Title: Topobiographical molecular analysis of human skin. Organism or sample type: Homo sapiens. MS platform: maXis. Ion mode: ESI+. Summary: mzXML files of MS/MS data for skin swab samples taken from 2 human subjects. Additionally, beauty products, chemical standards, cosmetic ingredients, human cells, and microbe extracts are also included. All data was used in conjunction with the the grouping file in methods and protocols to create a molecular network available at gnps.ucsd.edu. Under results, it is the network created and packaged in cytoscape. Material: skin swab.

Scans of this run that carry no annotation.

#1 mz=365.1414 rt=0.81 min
365.1369	100
363.1552	5
288.8545	6
247.0849	6
243.0947	10
239.0940	6
181.0728	6
157.0820	8

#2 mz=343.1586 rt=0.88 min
305.2425	8
296.9184	7
242.0204	7
227.0483	7
211.1015	7
210.0428	6
209.0747	7
194.9241	7
183.0992	14
181.0890	7
165.0829	7
164.0788	22
163.0755	100
157.0810	12
144.9277	6
137.1323	6
126.0418	8
105.0336	28

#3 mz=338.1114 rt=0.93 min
335.1788	67
315.9919	63
282.2828	67
201.0332	100
184.0275	67
161.0714	73
157.0779	50
141.9961	70
115.0495	67

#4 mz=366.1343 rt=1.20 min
366.1379	100
360.8324	15
309.0400	15
207.0670	29
205.0984	17
188.0730	13
187.0117	21
183.0955	16
178.0782	15

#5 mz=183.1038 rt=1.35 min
181.0828	60
165.0936	35
165.0536	37
163.0277	55
163.0023	37
160.0561	47
159.9687	75
154.0690	40
147.0799	67
140.9650	70
139.0301	38
137.0967	37
136.0516	32
135.9496	32
133.0284	32
127.9752	32
98.9756	32
97.9688	100

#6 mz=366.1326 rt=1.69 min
345.9212	57
328.8358	65
270.0623	84
243.1001	100
218.8757	65
167.0916	54
155.0379	54
127.1086	51
118.0847	59
84.9608	51

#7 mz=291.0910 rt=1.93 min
291.0885	34
265.0056	10
251.0801	34
251.0445	10
234.0727	17
233.0733	33
221.0458	10
207.0643	28
166.0586	13
165.0547	41
165.0087	9
151.0381	17
147.0420	18
140.0410	10
139.0393	100
124.0467	15
123.0443	68
111.0490	12

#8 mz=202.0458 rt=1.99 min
202.0442	100
200.2050	9
180.0601	9
177.9814	11
176.9920	7
175.0343	18
173.0807	7
165.0571	6
159.0189	8
157.0096	7
156.1414	6
143.0571	8
141.0406	8
133.9587	8
132.0670	6
123.0816	7
114.9663	6
97.0683	7

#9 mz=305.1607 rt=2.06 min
285.1005	13
249.0452	18
247.0631	14
235.0197	13
217.0735	11
213.0935	10
211.9718	10
184.0816	10
152.0577	12
149.0614	10
148.0606	12
138.0652	18
137.0595	100
122.0354	18
113.0592	23
112.9882	11
99.0549	11
95.0497	14

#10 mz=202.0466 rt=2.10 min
202.0441	100
182.0854	3
175.0344	8
167.0676	3
158.1171	9
157.0713	3
155.9676	3
145.0464	3
143.0619	5
140.1081	12
134.0102	4
132.0694	3
131.9757	3
131.0610	11
123.0795	3
115.9818	7
112.1107	3
104.0492	6

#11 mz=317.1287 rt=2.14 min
264.1226	7
255.1190	7
246.1137	7
241.1023	7
227.0843	8
194.0564	7
182.0585	7
178.0648	7
172.1013	12
171.0984	100
150.0594	6
149.0579	29
149.0249	7
139.0713	6
133.0330	6
106.0338	7
105.0341	12
102.0913	9

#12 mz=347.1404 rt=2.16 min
274.0892	17
261.0139	7
211.0758	9
187.0869	7
186.0867	12
185.0808	100
178.1074	7
171.0935	7
170.0608	14
157.0396	7
154.0612	13
153.0531	20
139.0395	13
127.0390	7
125.0590	26
123.0442	8
122.9097	7
104.0735	8

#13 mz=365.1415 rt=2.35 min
363.2452	100
348.0879	52
347.1167	60
329.1028	48
314.0901	64
305.0548	64
299.0688	55
291.9716	55
254.0873	50
240.1404	57
237.0846	69
225.0902	50
215.1095	60
203.1077	48
191.0985	55
181.0514	67
131.0456	48
93.0465	55

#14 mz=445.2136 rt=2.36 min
429.2241	12
427.1424	6
357.2161	6
354.2051	6
287.1573	6
266.1454	18
265.1427	100
249.1361	6
247.1349	20
229.1175	8
227.0960	6
193.0848	14
192.1470	6
171.0753	7
165.0956	6
155.1073	15
143.0833	8
103.0538	6

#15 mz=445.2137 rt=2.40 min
429.2352	8
355.0251	6
305.0269	7
267.1537	6
266.1451	13
265.1436	100
247.1317	16
235.1281	9
224.0979	5
201.1432	5
193.0873	14
159.0790	7
151.0926	6
145.0901	8
144.0958	5
132.0877	6
131.0886	5
105.0709	5

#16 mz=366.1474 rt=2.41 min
360.7344	74
333.1837	85
311.1407	70
307.0930	78
307.0686	93
297.1752	78
267.0388	74
258.1472	85
241.1457	74
228.0768	89
217.0676	100
211.0696	78
201.8883	74
195.1266	93
190.0775	70
183.0848	74
128.9871	85

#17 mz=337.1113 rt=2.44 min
335.2151	62
335.1498	100
315.1723	59
277.2084	65
261.0973	79
225.0720	59
223.0899	56
216.1340	68
194.9487	79
186.0178	59
157.1043	68
152.0324	56
151.0949	74

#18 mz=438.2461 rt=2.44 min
438.2397	100
419.0898	35
415.1268	32
394.1523	34
328.1257	37
311.0861	22
305.1031	38
295.1357	29
285.0553	29
283.1418	38
251.1325	29
235.0835	31
171.1168	29
169.0813	29
151.1047	32
137.0575	43
119.0501	35

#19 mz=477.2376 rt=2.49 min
477.2313	100
435.0886	10
380.0826	9
371.1204	11
338.0970	9
297.1476	9
294.1257	9
283.1520	10
278.0797	9
265.0994	9
254.1759	10
233.1276	11
225.9708	9
191.1121	8
166.1215	9
165.0648	9
145.0496	10
137.0599	9

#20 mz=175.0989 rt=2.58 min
175.0954	29
159.1018	10
159.0817	8
158.0015	8
157.0859	100
146.0570	9
140.0845	10
139.0774	11
132.0249	10
131.1047	12
130.0924	8
130.0505	9
129.0885	9
121.0608	9
113.1066	8
111.0811	38
111.0460	9
95.0865	9

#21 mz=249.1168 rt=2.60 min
242.0914	51
231.1286	66
231.1026	68
231.0521	81
229.0581	53
221.1179	77
217.1456	58
205.0824	70
204.0751	72
191.1012	62
187.0801	77
157.0851	68
157.0645	98
131.0478	100
127.0555	64
116.0592	98
115.0553	98
111.0824	55

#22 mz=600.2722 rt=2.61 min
543.9479	8
541.7662	9
500.5891	8
423.1310	9
394.1645	8
267.1229	37
251.1279	13
250.1147	33
249.1117	100
232.0997	8
231.0983	10
204.0754	9
201.0896	7
187.0726	17
175.0744	8
163.0379	7
162.1000	7
159.0809	14

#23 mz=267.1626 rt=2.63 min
265.1413	32
250.1127	23
249.1469	13
249.1125	100
248.1423	13
219.1003	21
207.0956	12
203.0707	16
189.0933	17
171.8954	12
161.0966	16
159.0817	13
157.0673	11
145.0640	13
141.0695	16
129.0691	15
116.0639	11
115.0566	17

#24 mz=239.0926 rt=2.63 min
239.0890	100
237.1521	9
237.1102	22
223.1062	13
220.1026	19
219.0986	21
217.0747	15
188.0844	9
181.0540	9
173.1017	9
165.0827	10
147.0799	9
147.0317	10
145.1094	11
141.0878	9
125.0579	14
119.0913	9
109.1020	17

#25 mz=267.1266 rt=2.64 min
265.1385	29
250.1113	32
249.1131	100
234.0896	7
233.1574	6
224.0294	7
199.0732	7
173.0572	8
159.0744	9
144.0610	7
142.0785	7
139.0670	6
132.0886	7
128.0900	6
128.0640	11
116.0650	7
115.0538	11
105.0697	7

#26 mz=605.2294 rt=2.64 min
605.2236	100
603.2080	9
602.2276	6
483.1550	6
443.2338	7
365.1327	10
337.1180	5
309.0435	5
267.1506	8
265.1404	8
258.1342	6
249.1046	7
233.1185	5
229.1047	5
213.0208	5
191.0654	5
189.0946	5
151.0388	6

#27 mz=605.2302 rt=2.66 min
603.2407	72
602.7134	82
587.3422	62
585.5271	59
510.2835	69
496.1770	56
465.1120	72
453.1331	67
365.1320	67
318.1159	64
303.1857	74
297.1466	92
267.1556	56
265.1349	100
249.1118	85
173.0546	56
163.0734	56
144.0599	62

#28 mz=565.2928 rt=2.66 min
563.1361	100
533.2386	43
458.6516	51
376.1508	43
351.1805	43
345.1190	51
337.1079	45
325.1470	45
323.1400	41
254.1314	47
253.0297	39
251.1197	43
251.0349	41
243.0201	43
229.0686	41
197.0474	37
161.0638	39
109.0999	39

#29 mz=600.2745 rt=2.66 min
368.1770	5
365.1317	7
284.1497	7
268.1284	15
267.1218	69
250.1165	13
249.1120	100
231.1012	7
219.1033	11
216.0767	7
204.0760	9
199.0712	8
189.0936	6
187.0741	13
167.0683	6
161.0979	6
161.0638	5
105.0676	5

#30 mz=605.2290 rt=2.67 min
542.1132	87
418.3699	77
365.1309	100
337.0341	67
335.0551	73
317.1026	80
303.0508	67
289.0639	83
266.9965	70
251.0476	67
249.1158	67
237.0967	97
232.0967	70
221.1020	73
207.9960	77
169.0840	73
164.0855	80
105.0330	67

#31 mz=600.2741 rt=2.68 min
343.1129	8
291.0888	8
283.1510	9
278.1859	8
278.1295	8
268.1269	25
267.1213	70
250.1149	25
249.1110	100
222.1290	8
219.1039	16
217.0968	8
206.0936	8
201.0896	8
187.0743	25
182.0049	10
173.0573	8
159.0796	12

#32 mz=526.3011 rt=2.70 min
526.2953	100
523.2549	17
518.9932	17
446.2235	18
437.1607	20
389.1872	17
350.6631	17
325.0899	17
303.0441	16
295.0575	16
285.0925	17
226.0995	15
219.1008	18
189.0838	15
181.0539	48
151.0365	28
149.0565	16
129.0346	17

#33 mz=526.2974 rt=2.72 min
526.2926	100
457.1885	12
420.1410	12
395.2509	11
348.1176	11
337.1001	19
309.0333	12
306.0940	13
283.1508	16
281.1346	31
239.1217	12
223.0635	13
223.0041	12
219.1021	46
194.0755	12
185.9340	13
181.0498	40
179.0719	11

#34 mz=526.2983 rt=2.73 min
526.2930	100
507.1002	7
497.5600	7
491.1724	8
431.1622	7
373.2224	8
365.1431	8
325.0911	11
287.1506	8
281.1387	7
272.9779	7
267.1603	17
242.1347	8
234.9740	7
181.0498	12
175.1244	10
167.0736	8
105.0331	7

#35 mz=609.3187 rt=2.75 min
607.2432	41
606.3693	16
553.6168	14
455.1077	13
444.1679	15
366.1365	19
365.1377	100
309.1031	13
303.0489	27
274.0630	13
267.1583	40
266.1072	16
259.1191	13
210.9686	12
201.0530	13
195.0711	12
177.0900	13
118.0933	13

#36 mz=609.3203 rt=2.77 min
609.3123	100
607.2344	13
606.2259	8
502.1208	7
369.1755	5
366.1420	6
365.1851	7
365.1401	13
323.1425	7
313.2134	5
296.1602	7
295.1430	6
288.1522	6
269.1375	5
267.1498	8
265.1398	11
157.0846	5
132.1024	5

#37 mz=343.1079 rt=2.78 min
341.1879	7
325.0900	16
301.0365	9
275.0821	8
272.1705	6
247.1411	6
205.1415	6
199.0580	9
182.0536	11
181.0485	100
164.0778	9
163.0756	38
149.1051	6
144.0576	7
140.0484	10
123.0054	9
110.0385	6
105.0325	26

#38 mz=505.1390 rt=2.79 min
502.1071	66
444.0715	79
429.1623	71
295.0950	53
293.1549	50
291.1941	66
281.0884	50
280.1625	58
279.0820	100
265.1548	50
261.1118	61
200.0676	55
190.1021	66
189.1603	58
188.0381	55
182.0935	61
181.0514	89
143.1047	68

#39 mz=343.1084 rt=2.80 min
341.1884	4
325.0925	18
244.1155	4
227.1289	3
199.0618	9
182.0528	11
181.0494	100
171.0611	4
164.0780	5
163.0738	31
145.0502	4
140.0465	6
138.0299	5
127.1086	4
127.0380	5
108.0186	3
105.0326	15
97.0298	9

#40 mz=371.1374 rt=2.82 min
369.2226	100
369.0247	18
351.1846	16
341.1346	18
333.1692	16
310.1141	16
291.0754	17
275.1667	15
269.0156	16
257.1419	17
213.0819	16
211.0639	16
166.0908	22
163.0028	14
149.1342	16
145.0952	21
143.0715	14
111.0712	14

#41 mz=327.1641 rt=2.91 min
325.1956	22
295.1315	25
285.2776	19
267.2728	11
263.1023	9
164.1376	31
164.0779	11
163.1700	12
163.1318	100
163.0733	21
138.0667	11
137.0603	39
133.0642	14
131.0497	9
122.0353	19
107.0693	45
103.0590	15
101.0974	19

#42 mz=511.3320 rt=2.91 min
509.2574	13
343.1009	13
325.0894	4
300.1507	4
277.0988	10
268.1628	14
267.1564	100
266.1072	4
259.0978	6
199.0651	7
182.0602	5
181.0485	32
180.8990	4
171.0701	5
159.0717	4
153.0562	7
136.0517	4
112.0750	4

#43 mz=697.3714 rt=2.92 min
697.3616	100
693.4045	7
534.1622	9
433.1585	4
414.1353	4
371.1551	5
367.2128	5
355.1225	4
353.1508	4
352.1763	4
352.0942	4
311.1022	4
288.1892	4
283.1555	4
253.0868	4
183.0553	4
123.0464	5
109.0667	4

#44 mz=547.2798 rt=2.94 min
545.2592	18
545.1820	6
529.1196	5
467.7057	5
386.1143	5
287.1330	8
286.1346	26
285.1306	100
267.1552	7
261.0236	5
257.0954	8
245.0632	13
227.0583	5
211.0811	7
209.0459	8
199.0564	8
191.0352	5
137.0600	5

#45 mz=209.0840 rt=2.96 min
209.0812	100
207.1001	15
194.0583	13
192.0761	14
191.0675	46
189.0934	17
180.0807	15
178.0567	22
177.0538	80
166.0601	14
163.0752	12
149.0600	46
145.0294	16
133.1019	11
131.0453	11
121.0640	19
103.0570	11
91.0540	17

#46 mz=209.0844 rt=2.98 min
209.0820	100
194.0603	12
191.0690	21
182.0882	9
181.0847	17
181.0514	11
177.0551	88
176.1257	8
161.0945	8
150.0627	7
149.0603	36
147.0422	13
145.0270	24
121.0626	22
117.0337	9
105.0318	11
103.0546	12
101.0595	7

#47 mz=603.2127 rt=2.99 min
603.2039	100
488.7213	6
370.6727	7
365.1375	11
361.1324	6
331.1123	7
307.1534	10
305.1277	7
292.0225	6
263.1222	7
259.0936	6
197.0808	10
174.0632	8
171.0338	6
167.0743	10
165.0522	6
162.9923	6
123.0398	6

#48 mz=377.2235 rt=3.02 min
345.2302	2
341.2020	2
326.1088	2
248.1395	7
193.0824	2
190.1152	13
189.1121	100
173.1072	3
172.1049	9
171.1023	89
153.0900	6
150.0639	4
126.0985	4
125.0960	11
107.0856	6
97.1019	6
91.0542	2

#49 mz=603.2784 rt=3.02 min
433.1755	4
419.1598	2
417.1701	7
416.1655	17
415.1636	100
265.1083	3
264.0829	6
263.0794	32
246.0741	6
245.0703	32
235.0934	3
228.0631	6
227.0588	39
210.0523	4
209.0483	17
191.0362	3
181.0494	4
171.0407	3

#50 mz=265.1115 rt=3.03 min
263.1247	44
263.0810	53
249.1476	61
243.1164	39
231.1362	39
217.0857	73
209.1149	68
205.0875	100
190.0685	47
145.0654	39
144.0505	37
143.0501	36
141.0950	42
130.0421	36
128.0608	36
125.0593	46
109.1041	36
104.0583	46

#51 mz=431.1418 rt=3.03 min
415.1204	24
414.1222	24
413.1230	100
412.1195	92
411.1216	26
279.0511	42
262.0503	20
261.0406	66
243.0288	39
225.0186	26
211.0957	15
155.1147	16
154.9761	18
152.9999	17
144.9937	21
114.9494	17
107.0867	16
97.0997	16

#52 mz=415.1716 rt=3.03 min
413.2184	14
413.1777	15
412.2360	18
319.1010	13
263.0774	44
259.0520	15
245.0702	100
227.0582	51
211.0994	20
209.0467	24
208.0936	13
205.0882	17
202.0748	15
195.0989	15
189.0417	24
171.0334	18
153.0247	19
115.0555	21

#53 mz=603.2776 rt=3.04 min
433.1752	6
419.1614	2
417.1700	6
416.1674	23
415.1643	100
264.0807	2
263.0807	12
246.0718	3
245.0693	29
228.0645	4
227.0588	27
210.0501	2
209.0473	12
191.0351	2

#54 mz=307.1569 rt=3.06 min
305.1387	100
289.1479	89
275.1404	35
271.1252	37
270.1505	37
263.1738	34
250.1130	35
247.0856	34
244.0908	35
225.1300	39
213.1254	39
207.1196	34
178.0968	39
153.0147	32
149.1269	32
131.0433	32
113.1320	34
99.0450	32

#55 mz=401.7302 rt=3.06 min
394.2114	21
393.7144	45
393.2104	100
391.7317	18
391.2348	20
390.7326	22
382.2195	17
347.1680	14
336.0677	13
317.0922	12
305.1644	13
285.1697	13
252.1262	16
229.1066	10
227.0511	14
211.0942	11
202.0569	12
133.0849	11

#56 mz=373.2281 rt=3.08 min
371.2137	13
280.1327	11
221.1583	14
212.1759	13
211.1697	100
193.1588	31
177.1182	10
175.1497	35
163.1116	9
144.0764	10
137.0252	10
135.1166	22
133.0848	13
124.0825	11
119.0858	13
110.1072	10
109.1034	15
102.0679	21

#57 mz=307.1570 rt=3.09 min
305.1360	76
264.0809	74
262.0623	71
259.1257	65
247.0850	100
226.9883	65
214.0146	82
201.1095	62
195.0989	74
191.0271	74
187.1206	68
165.0497	62
127.0078	71
121.0653	71
117.0719	62
113.0961	62
107.0785	65
106.0667	62

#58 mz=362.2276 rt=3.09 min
362.2225	68
345.1573	28
344.1647	23
343.1588	17
307.2081	18
283.1714	18
264.8795	16
230.1202	17
221.1393	55
207.1454	16
199.1239	26
177.1119	100
164.1798	17
164.1017	17
163.0751	70
155.1000	17
133.0880	99
105.0324	25

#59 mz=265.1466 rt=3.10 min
263.1233	71
250.1550	40
249.1538	79
247.1196	44
245.0692	40
229.1443	100
214.0524	38
209.1156	67
191.1036	38
189.1314	40
175.1113	44
174.0579	38
155.1098	38
151.0756	50
128.0586	42
110.9770	37
109.0973	42
109.0647	38

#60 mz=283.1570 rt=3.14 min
281.1364	100
261.2387	61
253.0875	80
211.0998	54
209.1093	61
169.0807	59
167.0298	59
161.0991	51
156.1017	59
149.0928	59
139.1111	68
135.1048	63
125.8475	51
124.9747	49
121.1067	49
118.0392	49
116.0625	56
95.0923	66
